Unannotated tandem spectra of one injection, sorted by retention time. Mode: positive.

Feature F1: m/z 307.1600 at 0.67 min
intense, above 40% of base peak: 70.0657 84.0810 87.0445 90.9627 130.0869 152.0706 166.0633 247.0686 261.1609 289.1181.

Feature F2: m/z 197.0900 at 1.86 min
intense, above 40% of base peak: 134.0967. moderate, 10-40%: 84.0810. faint, below 10%: 73.9876 94.8856.

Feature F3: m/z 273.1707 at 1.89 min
intense, above 40% of base peak: 273.1700. faint, below 10%: 104.9322 136.0760 259.1871.

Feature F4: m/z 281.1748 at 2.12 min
intense, above 40% of base peak: 68.9269 69.0703 73.9441 77.9264 84.0811 94.0286 107.0489 125.0963 186.8374.

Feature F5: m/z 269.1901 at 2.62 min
intense, above 40% of base peak: 269.1900. moderate, 10-40%: 110.0713 143.0853 156.0774 229.0457 251.1795 252.1596. faint, below 10%: 81.0704 86.0966 195.1194.

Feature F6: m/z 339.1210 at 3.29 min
intense, above 40% of base peak: 339.1218. faint, below 10%: 81.0704 83.0495 84.0812 93.0698 123.0442 161.8992 188.1173 200.2123 321.1693.

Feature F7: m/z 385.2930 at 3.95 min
intense, above 40% of base peak: 385.2936. faint, below 10%: 69.0703 70.0932 95.0860 124.8748 145.9664 279.3412 334.0257 336.9721 373.0365.

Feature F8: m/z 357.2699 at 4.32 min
intense, above 40% of base peak: 357.2705. moderate, 10-40%: 95.0857 145.1015 214.1674. faint, below 10%: 81.0702 105.0700 107.0856 133.1013 160.1205 242.1986.

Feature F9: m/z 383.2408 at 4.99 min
intense, above 40% of base peak: 383.2419. moderate, 10-40%: 133.1012. faint, below 10%: 93.0699 95.0859 107.0858 109.1013 121.1019 135.1176 161.1332 284.8681.

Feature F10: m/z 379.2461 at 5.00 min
intense, above 40% of base peak: 379.2466. moderate, 10-40%: 95.0857 145.1018. faint, below 10%: 121.1020 133.1017 159.1172 161.1317 163.1474 173.1318 211.1500.

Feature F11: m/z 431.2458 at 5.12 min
intense, above 40% of base peak: 77.0222 102.8834 107.0855 109.1016 121.0639 145.1010 239.0720 409.1001 413.2686 423.1081.

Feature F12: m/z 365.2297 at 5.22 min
intense, above 40% of base peak: 365.2300. faint, below 10%: 69.0703 72.0812 81.0702 134.0050 250.0417 305.8653 348.2906.

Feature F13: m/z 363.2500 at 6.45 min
intense, above 40% of base peak: 363.2508. moderate, 10-40%: 126.0222. faint, below 10%: 86.9235 125.1560.

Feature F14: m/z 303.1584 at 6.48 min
intense, above 40% of base peak: 247.0967 303.1588. moderate, 10-40%: 180.1017. faint, below 10%: 54.8952 248.1009.

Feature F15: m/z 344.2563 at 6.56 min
intense, above 40% of base peak: 344.2587. faint, below 10%: 63.9841 81.9244 154.1229 162.9817 164.1286.

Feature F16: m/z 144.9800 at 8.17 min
intense, above 40% of base peak: 121.9663. moderate, 10-40%: 62.9295 103.9557. faint, below 10%: 120.9651 144.9823.

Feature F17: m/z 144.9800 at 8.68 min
intense, above 40% of base peak: 121.9663. moderate, 10-40%: 62.9296 103.9557. faint, below 10%: 120.9651 144.9825.

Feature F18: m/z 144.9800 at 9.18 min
intense, above 40% of base peak: 121.9663. moderate, 10-40%: 62.9295 103.9556. faint, below 10%: 144.9823.

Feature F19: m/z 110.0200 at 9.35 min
intense, above 40% of base peak: 87.0042. moderate, 10-40%: 60.2817 70.4875 76.4553 85.3744.

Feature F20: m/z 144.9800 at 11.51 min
intense, above 40% of base peak: 121.9664. moderate, 10-40%: 62.9296 103.9559. faint, below 10%: 73.2677 74.7458 92.2730.

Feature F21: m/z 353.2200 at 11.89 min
intense, above 40% of base peak: 230.1406. moderate, 10-40%: 124.0872 148.0875. faint, below 10%: 58.9393 231.1444 328.4011.

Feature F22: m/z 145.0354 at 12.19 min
intense, above 40% of base peak: 121.9663 122.0194. moderate, 10-40%: 84.9600. faint, below 10%: 62.9296 97.0077 102.9700 103.9558 104.0088 123.0232 140.0300.

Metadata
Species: Mus musculus
Mass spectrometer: Q Exactive
Sample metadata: time: day 62; method: C18 reverse phase, positive mode, Q Exactive; social defeat: SHC; material: feces; setting: chronic disruption of rhythms; latitude and longitude as deposited: 40.10 N, 107.25 W; treatment: heat-killed Mycobacterium vaccae immunization (vs vehicle); strain: C57BL/6N
Dataset: ONR Primary - Stool
